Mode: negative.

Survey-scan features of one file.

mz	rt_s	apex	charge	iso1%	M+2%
202.869	919	8.1e0	-	-	-
274.793	919	3.9e1	-	-	-
406.271	919	3.2e1	-	-	-
995.569	919	3.2e1	-	-	-
713.193	919	2.4e1	-	-	-
184.863	919	2.3e1	-	-	-
824.458	920	2.0e1	-	-	-
592.257	920	2.7e1	-	-	-
645.546	920	2.7e1	-	-	-
197.860	920	1.7e1	-	-	-
167.866	920	1.3e1	-	-	-
867.485	920	1.1e1	-	-	-
293.180	921	3.3e1	-	-	-
815.422	921	2.6e1	-	-	-
457.324	921	2.6e1	-	-	-
878.436	921	1.6e1	-	-	-
172.871	921	1.6e1	-	-	-
102.953	921	1.2e1	-	-	-
197.857	922	2.1e1	-	-	-
895.459	922	1.8e1	-	-	-
272.789	922	2.4e1	-	-	-
112.984	923	3.6e1	-	-	-
395.264	923	2.2e1	-	-	-
169.876	923	1.2e1	-	-	-
808.483	924	2.7e1	-	-	-
208.826	924	1.7e1	-	-	-
465.330	924	1.3e1	-	-	-
390.719	924	1.1e1	-	-	-
135.899	924	1.1e1	-	-	-
136.893	924	4.3e1	-	-	-
457.316	924	2.5e1	-	-	-
358.726	924	1.4e1	-	-	-
201.856	925	3.1e1	-	-	-
824.482	926	1.6e1	-	-	-
790.465	926	8.1e0	-	-	-
234.824	926	1.7e1	-	-	-
713.190	927	2.0e1	-	-	-
172.868	927	1.5e1	-	-	-
145.927	927	1.1e1	-	-	-
325.188	928	3.5e1	-	-	-
1001.268	928	1.3e1	-	-	-
662.561	928	8.1e0	-	-	-
169.878	928	1.4e1	-	-	-
218.831	928	1.2e1	-	-	-
263.171	929	1.8e1	-	-	-
341.717	929	1.3e1	-	-	-
376.716	930	2.0e1	-	-	-
290.782	930	1.6e1	-	-	-
299.783	931	2.8e1	-	-	-
202.855	931	8.1e0	-	-	-
101.934	931	4.1e1	-	-	-
270.871	931	1.3e1	-	-	-
126.928	931	9.1e0	-	-	-
849.499	932	3.8e1	-	-	-
174.868	932	3.0e1	-	-	-
101.932	932	4.5e1	-	-	-
272.792	932	2.3e1	-	-	-
761.485	933	2.1e1	-	-	-
128.935	933	8.1e0	-	-	-
374.720	933	3.1e1	-	-	-
628.452	933	2.2e1	-	-	-
646.547	934	2.4e1	-	-	-
681.519	934	1.8e1	-	-	-
228.861	934	1.1e1	-	-	-
357.724	934	1.0e1	-	-	-
485.289	935	3.5e1	-	-	-
208.827	935	1.8e1	-	-	-
925.226	935	2.3e1	-	-	-
367.710	936	1.7e1	-	-	-
358.722	937	1.1e1	-	-	-
531.123	937	1.6e1	-	-	-
283.784	938	2.8e1	-	-	-
372.719	938	1.8e1	-	-	-
198.867	938	1.7e1	-	-	-
310.747	938	1.2e1	-	-	-
176.856	938	1.1e1	-	-	-
599.382	938	1.0e1	-	-	-
465.339	938	1.0e1	-	-	-
114.936	938	4.1e1	-	-	-
197.861	938	1.8e1	-	-	-
169.872	938	1.1e1	-	-	-
421.223	938	1.1e1	-	-	-
476.196	939	1.7e1	-	-	-
374.714	939	2.0e1	-	-	-
749.454	939	1.0e1	-	-	-
308.757	940	2.7e1	-	-	-
272.795	940	2.6e1	-	-	-
174.864	940	2.3e1	-	-	-
210.827	940	1.2e1	-	-	-
208.822	941	1.6e1	-	-	-
123.904	941	1.0e1	-	-	-
169.877	942	2.2e1	-	-	-
183.858	942	1.8e1	-	-	-
267.794	942	1.3e1	-	-	-
406.276	942	3.2e1	-	-	-
681.518	942	1.8e1	-	-	-
1001.320	943	1.5e1	-	-	-
451.324	943	1.2e1	-	-	-
234.816	943	2.2e1	-	-	-
645.534	944	4.3e1	-	-	-
925.229	944	2.8e1	-	-	-
293.179	944	2.8e1	-	-	-
465.332	944	1.6e1	-	-	-
171.876	944	9.1e0	-	-	-
274.794	944	4.5e1	-	-	-
713.188	945	3.1e1	-	-	-
646.525	945	2.9e1	-	-	-
102.936	945	1.9e1	-	-	-
372.721	945	1.0e1	-	-	-
694.579	945	1.0e1	-	-	-
283.784	946	2.3e1	-	-	-
189.856	947	1.4e1	-	-	-
376.714	947	1.2e1	-	-	-
400.711	947	7.1e0	-	-	-
184.865	947	4.1e1	-	-	-
167.870	947	1.2e1	-	-	-
695.528	947	1.1e1	-	-	-
358.720	947	1.0e1	-	-	-
378.700	948	1.0e1	-	-	-
202.853	948	1.8e1	-	-	-
316.784	948	1.0e1	-	-	-
529.013	948	7.6e0	-	-	-
646.538	949	2.5e1	-	-	-
809.505	949	1.3e1	-	-	-
699.467	949	1.0e1	-	-	-
613.395	949	2.9e1	-	-	-
681.501	949	2.1e1	-	-	-
374.718	949	1.9e1	-	-	-
276.800	949	1.5e1	-	-	-
403.170	950	1.5e1	-	-	-
267.791	950	1.5e1	-	-	-
201.858	950	4.4e1	-	-	-
136.895	950	3.4e1	-	-	-
125.927	951	3.4e1	-	-	-
341.727	951	1.2e1	-	-	-
234.821	951	2.8e1	-	-	-
409.276	952	3.6e1	-	-	-
292.765	952	1.5e1	-	-	-
925.245	952	2.2e1	-	-	-
714.177	952	1.2e1	-	-	-
806.545	953	2.5e1	-	-	-
308.753	953	2.2e1	-	-	-
727.474	953	8.1e0	-	-	-
646.549	953	2.3e1	-	-	-
851.506	954	4.1e1	-	-	-
325.185	954	2.8e1	-	-	-
852.529	954	1.5e1	-	-	-
118.929	954	2.5e1	-	-	-
102.937	954	2.2e1	-	-	-
485.298	955	4.3e1	-	-	-
701.512	955	1.6e1	-	-	-
169.879	955	1.3e1	-	-	-
387.720	955	9.1e0	-	-	-
171.102	955	8.1e0	-	-	-
381.175	955	1.8e1	-	-	-
309.755	955	7.7e0	-	-	-
989.573	956	1.0e1	-	-	-
281.254	956	1.0e1	-	-	-
267.791	956	9.7e0	-	-	-
263.171	957	2.3e1	-	-	-
174.871	957	1.9e1	-	-	-
376.706	957	1.4e1	-	-	-
197.806	957	8.1e0	-	-	-
325.190	958	2.6e1	-	-	-
693.548	958	4.0e1	-	-	-
713.182	958	3.1e1	-	-	-
682.517	958	1.1e1	-	-	-
790.503	959	3.3e1	-	-	-
118.902	959	1.4e1	-	-	-
925.217	959	2.2e1	-	-	-
374.714	959	1.5e1	-	-	-
486.290	959	1.4e1	-	-	-
827.487	959	9.5e0	-	-	-
234.822	960	3.6e1	-	-	-
714.180	960	1.3e1	-	-	-
136.892	960	4.0e1	-	-	-
190.854	960	1.0e1	-	-	-
500.365	960	1.0e1	-	-	-
299.783	961	2.0e1	-	-	-
283.785	961	1.6e1	-	-	-
276.795	961	1.2e1	-	-	-
608.210	961	6.1e0	-	-	-
374.714	961	1.5e1	-	-	-
383.703	961	1.4e1	-	-	-
341.723	961	1.0e1	-	-	-
213.867	961	9.1e0	-	-	-
406.270	962	3.3e1	-	-	-
684.550	962	2.1e1	-	-	-
135.900	962	1.2e1	-	-	-
927.227	962	9.4e0	-	-	-
198.866	962	1.8e1	-	-	-
613.389	962	7.9e0	-	-	-
425.370	963	1.8e1	-	-	-
132.910	963	1.3e1	-	-	-
682.517	963	1.2e1	-	-	-
217.853	963	9.6e0	-	-	-
114.940	964	3.4e1	-	-	-
409.277	964	3.3e1	-	-	-
118.928	964	2.2e1	-	-	-
185.863	965	1.2e1	-	-	-
